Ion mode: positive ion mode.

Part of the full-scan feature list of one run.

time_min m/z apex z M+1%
1.54 82.951 1.1e5 - -
1.54 78.503 1.1e5 - -
1.54 889.576 1.0e5 - -
1.54 480.157 9.9e4 - -
1.54 81.618 9.2e4 - -
1.54 471.306 8.9e4 - -
1.54 150.027 8.7e4 - -
1.54 758.221 8.3e4 - -
1.54 606.553 8.2e4 - -
1.54 870.691 7.7e4 - -
1.54 630.192 7.6e4 - -
1.54 679.509 7.6e4 - -
1.54 852.552 7.6e4 - -
1.54 83.066 7.4e4 - -
1.54 95.175 6.7e4 - -
1.54 81.617 6.3e4 - -
1.54 82.731 6.0e4 - -
1.54 86.727 5.6e4 - -
1.54 89.729 5.4e4 - -
1.54 85.170 5.1e4 - -
1.54 851.250 4.9e4 - -
1.57 399.250 4.3e5 - -
1.57 782.599 3.0e5 1 35
1.57 824.650 2.2e5 1 59
1.57 300.198 1.8e5 - -
1.57 457.304 1.1e5 - -
1.57 369.351 9.8e4 - -
1.57 729.590 9.4e4 - -
1.57 297.082 9.2e4 - -
1.57 648.628 8.2e4 - -
1.57 228.232 7.6e4 - -
1.57 512.416 6.7e4 - -
1.57 690.509 5.8e4 - -
1.57 78.615 4.7e4 - -
1.57 79.952 4.4e4 - -
1.59 463.364 1.4e5 - -
1.59 825.617 1.4e5 1 80
1.59 380.331 1.4e5 - -
1.59 294.227 6.8e4 - -
1.59 190.145 5.2e4 - -
1.62 863.628 2.9e5 - -
1.62 742.573 2.2e5 - -
1.62 87.398 2.2e5 - -
1.62 776.580 1.6e5 - -
1.62 691.545 1.4e5 - -
1.62 689.558 1.3e5 - -
1.62 392.254 1.3e5 - -
1.62 802.627 1.3e5 - -
1.62 728.520 1.2e5 - -
1.62 477.380 1.2e5 - -
1.62 828.552 1.2e5 - -
1.62 84.731 1.1e5 - -
1.62 312.326 1.1e5 - -
1.62 352.320 9.7e4 - -
1.62 432.238 9.7e4 - -
1.62 539.523 7.9e4 - -
1.62 888.645 7.8e4 - -
1.62 89.617 5.5e4 - -
1.64 754.535 4.0e5 1 61
1.64 675.542 2.9e5 1 36
1.64 449.336 2.6e5 - -
1.64 736.576 2.3e5 - -
1.64 805.555 1.8e5 - -
1.64 485.358 1.7e5 - -
1.64 466.175 1.3e5 - -
1.64 275.112 1.3e5 - -
1.64 338.341 1.2e5 - -
1.64 393.186 1.2e5 - -
1.64 393.259 9.9e4 - -
1.64 530.288 9.4e4 - -
1.64 89.952 8.7e4 - -
1.64 421.318 8.0e4 - -
1.64 159.065 7.8e4 - -
1.64 387.193 6.9e4 - -
1.64 384.295 6.5e4 - -
1.67 678.505 2.5e5 - -
1.67 78.174 2.4e5 - -
1.67 362.759 2.0e5 - -
1.67 731.605 1.3e5 - -
1.67 239.128 1.1e5 - -
1.67 415.211 1.1e5 - -
1.67 78.285 1.0e5 - -
1.67 300.700 8.0e4 - -
1.67 810.529 6.6e4 - -
1.67 209.153 6.5e4 - -
1.69 163.075 2.3e5 - -
1.69 101.060 1.3e5 - -
1.69 460.203 1.0e5 - -
1.69 277.199 7.9e4 - -
1.69 235.154 7.4e4 - -
1.69 293.195 6.0e4 - -
1.72 167.107 5.8e4 - -
1.74 296.131 2.9e5 - -
1.74 349.222 7.6e4 - -
1.74 272.185 7.0e4 - -
1.74 207.017 5.6e4 - -
1.77 155.107 7.3e4 - -
1.77 123.080 5.4e4 - -
1.77 284.294 5.4e4 - -
1.79 907.606 5.5e4 - -
1.79 279.180 5.4e4 - -
1.82 496.340 2.4e5 1 35
1.82 522.356 1.7e5 - -
1.82 179.126 1.6e5 - -
1.82 169.086 4.9e4 - -
1.82 546.355 4.6e4 - -
1.84 520.333 7.8e4 - -
1.84 544.340 6.9e4 - -
1.84 343.154 4.0e4 - -
1.92 238.092 2.4e5 - -
1.92 312.114 7.5e4 - -
1.92 91.054 7.2e4 - -
1.92 400.254 5.9e4 - -
1.92 99.055 5.4e4 - -
1.92 468.389 5.3e4 - -
1.92 297.134 5.2e4 - -
1.92 743.575 4.8e4 - -
1.94 221.065 1.0e5 - -
1.94 473.264 9.0e4 - -
1.94 129.102 6.7e4 - -
1.94 93.021 5.8e4 - -
1.97 280.136 2.1e5 - -
1.97 702.540 8.4e4 - -
1.97 564.359 8.2e4 - -
1.97 211.169 7.7e4 - -
1.97 149.060 7.5e4 - -
1.97 787.663 6.1e4 - -
1.97 255.159 6.1e4 - -
1.97 197.056 5.9e4 - -
1.97 389.214 5.3e4 - -
1.97 200.164 5.3e4 - -
1.97 116.143 5.2e4 - -
1.97 269.099 4.8e4 - -
1.97 252.188 4.7e4 - -
1.97 195.138 4.0e4 - -
2.00 217.107 1.4e5 - -
2.00 272.222 1.0e5 - -
2.00 288.253 4.3e4 - -
2.02 476.306 1.0e5 - -
2.02 398.341 5.9e4 - -
2.05 192.138 8.7e4 - -
2.05 294.116 3.9e4 - -
2.07 207.159 9.0e4 - -
2.07 214.180 8.2e4 - -
2.07 295.211 7.5e4 - -
2.07 230.211 7.2e4 - -
2.07 732.583 5.9e4 - -
2.10 357.087 2.5e5 - -
2.10 302.243 1.9e5 - -
2.10 198.185 1.2e5 - -
2.10 311.232 7.5e4 - -
2.10 180.175 7.3e4 - -
2.10 309.126 7.1e4 - -
2.10 74.060 3.9e4 - -
2.12 229.199 1.2e5 - -
2.12 243.206 7.0e4 - -
2.12 247.088 6.8e4 - -
2.12 373.061 6.2e4 - -
2.12 537.166 4.7e4 - -
2.15 344.227 1.5e5 - -
2.15 237.169 1.3e5 - -
2.15 432.280 1.2e5 - -
2.15 269.186 1.0e5 - -
2.15 583.226 1.0e5 - -
2.15 225.196 8.4e4 - -
2.15 358.367 7.2e4 - -
2.15 239.212 7.1e4 - -
2.15 208.170 6.5e4 - -
2.15 230.248 6.1e4 - -
2.15 183.102 5.6e4 - -
2.15 300.289 4.9e4 - -
2.15 272.150 4.6e4 - -
2.17 251.175 4.3e5 1 15
2.17 343.295 3.6e5 1 22
2.17 212.164 2.5e5 - -
2.17 193.143 2.0e5 - -
2.17 393.158 1.9e5 - -
2.17 352.132 1.4e5 - -
2.17 388.253 1.3e5 - -
2.17 484.146 1.2e5 - -
2.17 216.196 1.1e5 - -
2.17 180.102 8.2e4 - -
2.17 266.172 7.9e4 - -
2.17 517.168 7.1e4 - -
2.17 156.138 6.6e4 - -
2.17 469.119 6.2e4 - -
2.17 315.264 5.9e4 - -
2.17 599.221 5.5e4 - -
2.17 146.118 5.4e4 - -
2.17 174.113 4.5e4 - -
2.17 213.113 4.3e4 - -
2.20 221.170 1.4e5 - -
2.20 230.175 1.4e5 - -
2.20 148.061 1.2e5 - -
2.20 499.145 9.9e4 - -
2.20 239.175 6.5e4 - -
2.20 189.113 6.3e4 - -
2.20 441.332 5.0e4 - -
2.20 246.242 4.3e4 - -
2.20 198.113 4.2e4 - -
2.23 500.141 3.6e5 1 15
2.23 167.107 5.3e4 - -
2.25 302.196 1.8e5 - -
2.25 151.050 6.7e4 - -
2.25 257.113 6.2e4 - -
2.25 184.170 4.8e4 - -
2.25 219.050 4.7e4 - -
2.28 451.062 2.2e5 - -
2.28 467.058 1.3e5 - -
2.28 505.097 1.1e5 - -
2.28 219.113 5.1e4 - -
2.28 116.071 5.0e4 - -
2.28 164.067 3.8e4 - -
2.30 192.159 2.2e5 - -
2.30 457.147 2.0e5 - -
2.30 256.175 1.8e5 - -
2.30 428.084 1.7e5 - -
2.30 400.243 1.5e5 - -
2.30 198.149 1.4e5 - -
2.30 444.079 1.1e5 - -
2.30 276.071 8.2e4 - -
2.30 213.051 7.6e4 - -
2.30 445.055 6.6e4 - -
2.30 467.037 5.8e4 - -
2.30 450.066 5.7e4 - -
2.30 483.032 5.6e4 - -
2.30 238.082 5.5e4 - -
2.30 462.102 5.5e4 - -
2.30 161.107 4.8e4 - -
2.30 296.233 4.4e4 - -
2.30 152.107 4.0e4 - -
2.33 523.205 2.9e5 1 19
2.33 465.152 1.6e5 - -
2.33 197.044 1.1e5 - -
2.33 196.097 9.2e4 - -
2.33 522.209 8.0e4 - -
2.33 461.049 7.7e4 - -
2.33 283.175 7.4e4 - -
2.33 456.150 6.8e4 - -
2.33 526.158 6.5e4 - -
2.33 287.232 6.4e4 - -
2.33 216.159 6.3e4 - -
2.33 527.079 5.7e4 - -
2.33 481.147 5.2e4 - -
2.35 446.079 7.8e4 - -
2.38 183.149 8.6e4 - -
2.38 539.200 8.0e4 - -
2.38 458.150 5.3e4 - -
2.38 237.160 4.4e4 - -
2.40 185.056 4.5e5 - -
2.40 244.081 2.6e5 - -
2.40 602.240 1.5e5 - -
2.40 215.055 1.3e5 - -
2.40 243.047 7.0e4 - -
2.40 228.123 6.1e4 - -
2.40 143.034 6.0e4 - -
2.40 274.092 5.9e4 - -
2.40 142.123 5.4e4 - -
2.40 270.072 5.3e4 - -
2.40 128.954 4.5e4 - -
2.40 490.064 4.4e4 - -
2.40 144.138 4.3e4 - -
2.43 272.087 3.5e5 - -
2.43 254.087 2.5e5 - -
2.43 510.162 8.6e4 - -
2.43 271.056 7.2e4 - -
2.43 305.250 7.0e4 - -
2.43 286.103 6.2e4 - -
2.43 267.170 5.7e4 - -
2.43 256.102 5.2e4 - -
2.43 181.061 5.1e4 - -
2.43 126.074 4.8e4 - -
2.43 227.102 4.2e4 - -
2.43 123.040 3.8e4 - -
2.46 198.087 3.3e5 - -
2.46 114.091 2.0e5 - -
2.46 175.071 1.9e5 - -
2.46 600.241 1.5e5 - -
2.46 360.151 9.9e4 - -
2.46 313.114 8.3e4 - -
2.46 374.119 7.0e4 - -
2.46 324.079 6.5e4 - -
2.46 172.097 6.1e4 - -
2.46 677.217 5.0e4 - -
2.46 171.186 4.8e4 - -
2.48 212.149 1.7e5 - -
2.48 496.127 1.4e5 - -
2.48 239.066 7.9e4 - -
2.48 270.097 6.5e4 - -
2.48 573.107 5.3e4 - -
2.48 606.131 5.2e4 - -
2.48 341.170 4.7e4 - -
2.48 531.100 4.6e4 - -
2.48 175.090 4.2e4 - -
2.48 184.133 3.9e4 - -
2.51 198.053 1.3e5 - -
2.51 556.167 9.1e4 - -
2.51 139.123 8.4e4 - -
2.51 133.086 6.0e4 - -
2.51 428.129 5.1e4 - -
2.51 227.175 5.0e4 - -
2.53 138.091 2.2e5 - -
2.53 234.077 1.9e5 - -
2.53 523.143 9.7e4 - -
2.53 525.143 7.6e4 - -
2.53 217.082 7.3e4 - -
2.53 248.076 6.1e4 - -
2.53 129.102 6.0e4 - -
2.53 125.090 5.9e4 - -
2.53 239.079 5.4e4 - -
2.53 177.112 5.4e4 - -
2.53 253.082 4.9e4 - -
2.56 181.026 2.8e5 - -
2.56 95.024 1.8e5 - -
2.56 113.035 1.0e5 - -
2.56 610.175 1.0e5 - -
2.56 332.331 8.6e4 - -
2.56 221.053 8.0e4 - -
2.56 588.194 5.4e4 - -
2.58 222.052 1.4e5 - -
2.58 230.066 8.1e4 - -
2.58 266.172 6.1e4 - -
2.61 197.129 9.8e4 - -
2.61 495.131 7.3e4 - -
2.61 89.060 7.0e4 - -
2.61 544.073 4.6e4 - -
2.61 116.143 4.3e4 - -
2.61 251.046 4.0e4 - -
2.63 130.086 1.8e5 - -
2.63 523.086 8.8e4 - -
2.63 258.108 8.5e4 - -
2.63 155.118 7.0e4 - -
2.63 470.096 5.1e4 - -
2.63 138.056 4.5e4 - -
2.66 524.139 3.8e5 - -
2.66 269.074 2.9e5 - -
2.66 168.123 2.5e5 - -
2.66 545.069 1.8e5 1 23
2.66 508.116 1.5e5 - -
2.66 451.123 1.2e5 - -
2.66 565.165 1.1e5 - -
2.66 264.118 8.2e4 - -
2.66 469.120 7.7e4 - -
2.66 457.076 7.4e4 - -
2.66 259.042 7.1e4 - -
2.66 473.070 5.8e4 - -
2.66 199.108 4.5e4 - -
2.66 95.060 4.4e4 - -
2.68 223.092 2.5e5 - -
2.68 100.076 1.3e5 - -
2.68 467.118 1.2e5 - -
2.68 491.081 1.0e5 - -
2.68 497.068 9.6e4 - -
2.68 487.130 6.4e4 - -
2.68 127.087 5.0e4 - -
2.68 734.152 4.5e4 - -
2.68 247.061 3.9e4 - -
2.71 518.187 1.7e5 - -
2.71 183.113 9.9e4 - -
2.71 310.039 6.2e4 - -
2.71 244.021 6.1e4 - -
2.71 153.102 5.1e4 - -
2.71 352.132 4.7e4 - -
2.71 293.074 4.6e4 - -
2.74 327.066 1.6e5 - -
2.74 504.162 1.2e5 - -
2.74 292.028 9.9e4 - -
2.74 574.104 8.7e4 - -
2.74 453.124 7.7e4 - -
2.74 262.092 7.7e4 - -
2.74 435.140 6.5e4 - -
2.74 303.082 6.2e4 - -
2.74 152.071 5.4e4 - -
2.74 193.002 5.0e4 - -
2.74 513.064 5.0e4 - -
2.76 486.125 3.2e5 - -
2.76 528.098 2.2e5 - -
2.76 506.116 2.0e5 - -
2.76 436.136 1.8e5 - -
2.76 202.180 1.3e5 - -
2.76 298.096 8.8e4 - -
2.76 191.066 8.5e4 - -
2.76 86.060 6.5e4 - -
2.76 214.180 4.0e4 - -
2.79 485.129 7.5e4 - -
2.79 537.166 5.3e4 - -
2.79 588.194 4.4e4 - -
2.81 143.045 6.4e4 - -
2.81 211.144 4.3e4 - -
2.84 278.074 1.1e5 - -
2.84 176.055 1.1e5 - -
2.84 239.087 5.7e4 - -
2.84 158.064 5.5e4 - -
2.84 131.082 4.7e4 - -
2.86 443.059 1.8e5 - -
2.86 208.154 1.3e5 - -
2.86 775.148 8.8e4 - -
2.86 161.044 8.6e4 - -
2.86 721.140 7.9e4 - -
2.86 244.042 7.6e4 - -
